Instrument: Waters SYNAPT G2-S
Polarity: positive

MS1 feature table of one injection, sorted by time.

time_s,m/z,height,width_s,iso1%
19,94.959,7.4e2,16,-
20,182.957,7.8e2,9,-
56,200.141,7.4e2,9,-
63,214.913,1.7e3,7,-
63,110.002,1.5e3,7,-
63,230.888,1.5e3,11,-
63,246.860,7.6e2,10,-
68,246.132,9.7e2,4,-
72,184.090,7.3e3,5,-
72,125.015,1.5e3,5,-
74,162.108,7.5e5,9,8
74,103.032,3.9e4,9,5
74,102.085,1.0e4,9,-
74,60.074,7.3e3,9,-
74,85.022,6.1e3,10,-
74,170.973,1.5e3,9,-
74,184.988,7.0e2,10,-
74,154.977,7.0e2,9,-
76,144.096,2.0e4,9,8
79,131.924,4.6e3,12,-
79,90.896,7.6e2,7,-
81,133.921,1.6e3,13,-
87,176.124,1.3e3,7,-
93,226.103,4.3e3,6,-
93,86.025,8.6e2,9,-
101,204.120,7.0e5,7,9
101,85.021,5.9e4,7,4
101,145.044,4.7e4,7,6
101,632.358,1.3e4,9,30
101,144.096,7.6e3,9,-
101,407.246,5.6e3,13,-
101,226.102,5.5e3,7,-
101,429.228,5.3e3,9,24
101,60.074,4.7e3,9,-
101,700.278,2.2e3,13,33
101,167.027,2.0e3,11,-
101,507.178,1.4e3,15,-
101,332.644,1.3e3,11,-
101,497.220,1.0e3,17,-
119,72.930,1.4e3,192,12
120,141.953,3.3e3,86,-
133,137.958,7.2e2,22,-
167,218.136,8.9e5,9,12
167,85.022,8.7e4,9,4
167,159.060,8.0e4,9,7
167,674.408,1.7e4,6,-
167,435.279,7.2e3,6,-
167,144.097,7.0e3,10,-
167,752.355,3.9e3,11,-
167,60.074,3.8e3,8,-
167,736.383,3.6e3,6,-
167,181.043,2.3e3,8,22
167,742.399,2.2e3,8,-
167,676.416,1.2e3,9,-
167,232.152,8.5e2,9,-
167,256.094,7.4e2,11,-
169,240.119,6.0e3,11,-
169,519.237,1.7e3,8,-
169,458.266,1.4e3,8,-
169,345.680,9.0e2,8,-
236,170.972,7.0e2,4,-
257,194.114,9.0e2,19,-
257,217.102,8.7e2,4,-
260,139.982,8.2e2,50,-
273,218.136,7.5e2,10,21
275,173.074,1.1e3,33,-
279,204.156,7.0e3,6,6
291,173.074,9.8e2,12,-
300,217.102,5.0e3,20,-
308,302.198,7.0e2,5,-
317,231.143,9.1e2,2,-
319,214.915,7.7e2,4,-
321,219.051,1.7e3,20,-
322,157.078,2.4e3,24,-
329,84.953,2.2e3,228,-
329,261.130,1.8e3,13,15
332,279.093,2.4e3,124,21
338,200.141,6.9e2,6,-
342,139.982,1.1e3,12,-
345,104.002,9.4e2,36,-
349,139.982,1.2e3,8,-
349,144.075,7.3e2,11,-
351,305.158,1.5e3,6,-
351,283.175,1.1e3,4,14
351,158.091,8.5e2,14,16
355,238.152,8.4e3,7,-
356,379.142,1.3e3,4,-
363,194.113,7.1e2,21,-
367,344.210,2.8e3,5,-
367,202.140,2.4e3,5,-
367,144.097,7.2e2,5,-
372,327.204,1.6e3,5,18
372,202.140,1.3e3,4,-
372,349.187,1.2e3,5,-
376,316.213,1.8e3,6,-
377,231.118,9.3e2,26,-
388,213.107,3.1e3,15,-
389,371.233,1.9e3,6,-
389,393.216,1.2e3,5,-
389,388.260,1.0e3,8,-
392,173.074,7.3e2,28,-
393,245.160,3.2e3,4,22
398,300.199,6.8e2,6,-
400,215.122,2.1e4,13,10
400,277.096,1.6e3,10,-
406,415.262,1.5e3,9,-
407,137.958,7.8e2,27,-
409,214.914,7.7e2,42,-
412,102.006,1.0e3,82,-
415,157.078,7.1e2,29,-
418,476.317,2.7e3,8,-
419,459.291,1.3e3,6,-
426,332.209,1.4e3,6,-
427,520.347,3.2e3,6,-
435,564.374,1.9e3,4,43
437,139.982,1.4e3,36,-
442,608.404,2.0e3,4,25
442,230.886,7.3e2,16,-
447,260.186,1.2e6,11,-
449,261.188,7.2e5,9,11
449,201.109,2.1e5,9,10
449,260.252,1.9e5,7,-
449,85.021,1.2e5,9,3
449,541.361,1.6e4,7,-
449,144.096,1.2e4,9,-
449,282.167,1.0e4,11,14
449,99.074,6.1e3,7,-
449,223.091,5.8e3,13,20
449,60.074,5.4e3,7,-
449,344.141,2.6e3,7,-
449,260.769,1.4e3,7,-
449,183.096,9.0e2,7,-
449,548.340,7.7e2,11,-
457,182.186,9.8e3,7,-
457,298.142,1.2e3,18,-
457,287.147,7.8e2,17,-
457,944.381,7.7e2,18,-
459,271.151,6.8e3,8,-
459,96.954,4.0e3,234,-
461,273.167,4.1e4,10,10
461,289.140,1.7e3,10,-
461,335.140,1.5e3,10,-
463,240.089,1.9e3,13,-
464,239.087,2.6e4,9,7
464,217.104,1.1e4,9,8
464,173.076,9.7e3,9,11
464,155.065,4.5e3,9,9
464,111.037,2.2e3,9,-
464,255.062,1.1e3,9,-
464,199.092,9.5e2,9,-
464,424.254,9.5e2,11,-
464,291.112,7.7e2,15,-
470,229.139,1.1e4,15,12
476,239.066,6.9e2,35,-
482,185.111,5.2e3,10,10
484,215.122,1.5e3,53,-
484,72.930,1.1e3,60,-
486,257.135,1.2e4,9,13
486,236.165,2.3e3,26,-
488,241.065,7.3e2,9,-
491,280.096,7.9e2,32,-
494,177.123,1.5e3,8,16
496,331.212,9.1e3,8,14
496,255.119,2.4e3,12,-
496,309.229,1.0e3,8,-
497,230.172,8.0e2,5,-
499,179.103,9.2e2,12,-
501,329.197,2.3e3,9,-
503,161.091,2.1e3,11,-
503,171.145,1.7e3,10,-
503,133.059,8.0e2,10,-
506,233.076,1.7e4,9,-
506,149.054,7.6e3,9,-
506,105.027,2.0e3,9,-
512,288.220,1.8e6,11,-
512,289.221,9.8e5,6,14
512,288.289,2.7e5,6,12
512,229.141,1.7e5,8,10
512,85.021,8.9e4,6,4
512,884.658,4.0e4,6,-
512,597.428,2.1e4,9,36
512,127.106,1.2e4,9,-
512,144.096,9.2e3,6,8
512,251.124,8.5e3,13,15
512,288.832,6.2e3,6,-
512,577.451,4.9e3,10,-
512,962.607,4.9e3,6,-
512,302.234,4.3e3,6,-
512,372.174,3.4e3,6,-
512,288.875,2.1e3,9,-
512,109.095,1.3e3,8,-
514,60.074,3.9e3,9,-
514,288.644,1.4e3,11,-
514,289.315,9.5e2,9,-
519,232.988,2.8e3,9,-
519,213.107,8.7e2,17,-
519,170.992,8.4e2,7,-
521,326.175,1.7e3,21,-
521,267.098,9.7e2,36,-
523,480.320,3.3e3,15,42
523,215.122,1.3e3,40,-
525,389.257,1.1e3,9,-
525,138.037,9.6e2,28,-
525,214.914,7.5e2,22,-
527,315.180,9.1e3,11,-
527,316.249,1.7e3,13,-
527,240.656,1.4e3,13,-
527,331.157,9.2e2,9,-
530,84.953,1.8e3,44,-
530,239.087,1.1e3,30,-
530,192.155,9.9e2,31,-
532,244.691,7.8e2,5,-
537,137.036,7.0e3,28,-
537,178.063,1.0e3,20,-
537,76.998,9.6e2,32,-
539,173.160,1.2e3,7,-
539,252.025,7.2e2,19,-
541,313.164,2.2e3,8,-
544,226.178,2.1e3,7,-
544,137.982,2.0e3,44,9
544,266.172,1.6e3,6,-
545,141.953,1.4e3,42,-
551,404.272,1.0e3,5,-
551,236.166,7.0e2,9,-
552,144.976,1.4e3,6,-
553,268.965,5.6e3,7,-
553,270.963,5.6e3,5,-
560,316.253,2.2e6,10,-
560,317.255,1.3e6,8,17
560,316.325,3.8e5,8,17
560,257.174,1.3e5,8,13
560,85.021,5.4e4,8,4
560,653.494,2.9e4,8,-
560,155.138,9.1e3,8,-
560,144.097,6.6e3,8,-
560,317.474,5.5e3,12,-
560,316.940,4.4e3,6,-
560,400.207,4.2e3,6,-
560,1048.712,3.0e3,11,-
560,60.074,2.6e3,6,-
560,418.181,1.3e3,6,-
562,338.233,1.5e4,10,16
562,279.157,1.2e4,10,15
562,721.486,2.2e3,8,-
564,354.208,3.3e3,19,-
564,373.223,9.3e2,13,-
566,213.143,1.5e4,9,-
566,295.132,1.2e3,33,25
571,261.109,3.4e4,11,13
571,163.070,2.5e3,13,-
573,105.027,2.2e3,13,-
573,277.084,1.7e3,8,-
573,84.953,1.6e3,37,-
573,217.102,1.1e3,31,-
573,192.155,7.8e2,31,-
573,199.176,7.0e2,11,-
577,229.139,1.2e3,33,-
579,283.151,1.5e3,11,-
579,227.123,8.8e2,11,-
579,243.157,8.6e2,11,-
582,330.267,9.1e3,11,-
582,250.176,6.0e3,11,17
582,175.145,1.3e3,17,-
582,266.151,9.5e2,7,-
582,308.207,7.5e2,17,-
584,192.134,3.0e3,6,-
584,378.245,1.7e3,6,-
584,228.193,1.1e3,11,-
584,193.155,6.9e2,11,-
586,279.093,2.7e3,41,-
586,239.088,1.0e3,26,-
588,181.119,1.2e3,10,-
588,173.074,9.8e2,26,-
588,279.231,7.5e2,16,-
590,381.257,9.3e3,7,15
590,240.230,5.8e3,11,-
590,365.282,4.7e3,7,-
590,343.299,2.6e3,13,-
590,259.093,1.1e3,6,-
590,171.144,7.1e2,33,-
590,337.211,6.9e2,13,-
592,215.123,1.0e3,33,-
592,343.192,8.1e2,26,-
595,244.262,2.8e3,15,-
595,249.184,2.6e3,15,-
597,158.149,7.9e3,9,-
599,288.290,2.9e3,11,-
599,214.250,1.2e3,19,-
599,429.244,9.7e2,21,-
601,344.287,2.0e6,10,-
601,345.288,1.2e6,10,20
601,344.361,3.4e5,8,-
601,285.207,9.1e4,10,17
601,85.022,3.2e4,10,-
601,366.266,1.8e4,10,20
601,307.190,1.2e4,10,-
601,344.953,8.5e3,8,-
601,358.300,7.4e3,9,-
601,183.170,7.3e3,10,-
601,144.096,3.1e3,10,-
601,344.827,1.2e3,8,-
603,172.166,8.9e2,15,-
607,271.187,2.3e3,7,-
607,228.266,1.0e3,16,-
609,382.241,2.8e3,24,37
609,191.138,1.5e3,5,-
609,323.164,1.3e3,16,-
611,171.134,1.2e3,5,-
611,192.155,8.0e2,16,-
612,299.184,1.9e3,7,-
614,373.190,1.5e3,7,-
614,411.149,1.4e3,11,-
614,395.173,1.2e3,7,-
616,358.300,6.5e4,9,19
616,279.093,2.7e3,34,-
616,261.109,1.1e3,29,-
616,229.139,8.7e2,31,-
618,245.077,5.7e3,7,-
618,209.151,1.1e3,13,-
618,239.088,1.0e3,35,-
618,413.144,7.7e2,11,-
621,149.018,7.1e3,7,-
621,161.091,7.0e2,23,-
623,173.075,9.1e2,27,-
623,299.183,8.9e2,9,-
623,267.156,7.2e2,11,-
625,376.264,8.6e3,6,-
625,252.996,3.2e3,7,-
625,329.008,2.6e3,7,-
625,97.962,2.0e3,73,-
625,176.985,2.0e3,7,-
625,249.184,8.3e2,16,-
627,250.999,4.9e3,7,-
627,98.977,4.6e3,7,-
627,174.987,4.5e3,7,-
627,348.993,4.3e3,7,-
627,350.991,3.9e3,7,-
627,460.204,3.0e3,7,-
627,350.258,2.7e3,25,25
627,785.309,2.4e3,7,50
627,327.010,2.3e3,7,-
627,476.180,2.2e3,7,17
627,769.337,1.6e3,7,46
627,352.988,1.3e3,7,-
627,364.968,6.9e2,7,-
630,370.300,3.2e3,7,28
630,357.175,1.1e3,9,-
630,397.169,7.0e2,29,-
633,278.098,1.5e3,7,-
633,316.323,1.1e3,18,-
633,217.102,9.6e2,35,-
635,272.294,1.3e3,16,-
637,372.957,5.3e3,6,-
637,456.274,3.3e3,10,-
637,373.193,2.9e3,10,-
637,372.828,2.2e3,10,-
637,304.300,1.3e3,10,-
637,374.202,7.8e2,11,-
639,373.321,1.4e6,10,23
639,372.397,3.5e5,10,16
639,372.365,1.4e5,11,-
639,313.239,7.1e4,10,18
639,373.088,4.6e4,6,-
639,765.628,3.2e4,10,-
639,394.299,1.9e4,10,20
639,85.021,1.5e4,10,-
639,335.222,1.3e4,10,17
639,373.012,9.4e3,10,41
639,211.203,4.4e3,10,-
639,472.246,2.3e3,10,-
639,144.096,2.2e3,10,-
639,474.247,2.2e3,10,-
641,119.079,1.7e3,11,-
641,268.263,1.4e3,7,-
645,437.201,8.5e2,20,-
647,209.187,3.0e3,9,13
649,377.172,1.5e3,6,-
649,399.155,8.0e2,6,-
650,239.160,1.6e3,9,-
650,241.176,1.2e3,7,-
650,364.080,7.4e2,13,-
652,285.204,6.2e3,7,-
652,398.333,2.1e3,9,-
652,301.179,1.4e3,9,-
652,219.171,6.8e2,11,-
654,97.962,1.7e3,31,-
654,135.111,1.1e3,15,-
654,191.175,1.0e3,11,-
654,329.233,8.3e2,13,-
654,317.251,6.9e2,15,-
658,386.332,1.7e5,9,20
658,293.209,2.8e3,9,-
658,337.238,2.8e3,11,33
658,353.213,1.3e3,11,-
658,327.255,1.2e3,9,-
658,424.290,1.2e3,9,-
658,523.208,7.5e2,9,-
660,186.181,4.0e3,13,-
660,285.095,2.6e3,9,-
662,337.108,4.9e4,8,18
